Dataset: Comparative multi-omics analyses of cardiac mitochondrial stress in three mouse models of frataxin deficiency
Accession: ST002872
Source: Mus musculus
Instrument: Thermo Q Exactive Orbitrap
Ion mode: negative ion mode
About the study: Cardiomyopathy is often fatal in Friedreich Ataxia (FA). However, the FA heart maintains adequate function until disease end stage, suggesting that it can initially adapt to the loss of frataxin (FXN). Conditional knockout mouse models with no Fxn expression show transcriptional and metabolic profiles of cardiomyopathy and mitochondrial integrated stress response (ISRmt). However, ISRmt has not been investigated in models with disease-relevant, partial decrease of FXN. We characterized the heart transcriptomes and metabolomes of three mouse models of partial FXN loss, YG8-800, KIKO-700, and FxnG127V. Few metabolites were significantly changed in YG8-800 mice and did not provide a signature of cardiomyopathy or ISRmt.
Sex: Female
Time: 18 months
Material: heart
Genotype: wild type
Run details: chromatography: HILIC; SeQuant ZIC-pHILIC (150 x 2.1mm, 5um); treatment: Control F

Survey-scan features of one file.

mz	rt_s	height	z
122.025	10	3.6e5	-
122.025	18	3.7e5	-
88.004	20	9.1e5	-
114.936	22	3.5e5	-
114.936	26	3.2e5	-
88.004	37	1.1e6	-
89.024	38	1.5e6	-
122.025	38	3.7e5	-
114.936	39	3.0e5	-
122.025	44	3.8e5	-
117.019	46	1.7e6	-
88.004	50	1.0e6	-
114.936	55	2.7e5	-
88.004	69	1.1e6	-
88.004	77	1.0e6	-
122.025	78	3.4e5	-
122.025	86	3.4e5	-
88.004	105	1.1e6	-
122.025	105	3.4e5	-
165.041	111	2.3e5	-
209.949	111	2.0e5	1
461.099	114	2.2e5	1
434.266	115	3.6e5	1
374.245	115	2.3e5	1
417.022	115	2.1e5	1
426.967	116	1.1e6	1
397.086	116	4.6e5	1
531.303	116	4.1e5	1
541.359	116	2.9e5	1
265.148	117	3.3e7	1
141.017	117	1.1e6	-
483.317	119	5.4e5	1
239.060	120	2.9e5	-
89.024	121	1.4e6	-
88.004	121	1.0e6	-
101.024	121	2.8e5	-
279.127	121	2.5e5	1
425.275	122	4.1e5	1
249.153	122	3.2e5	1
122.025	123	3.3e5	-
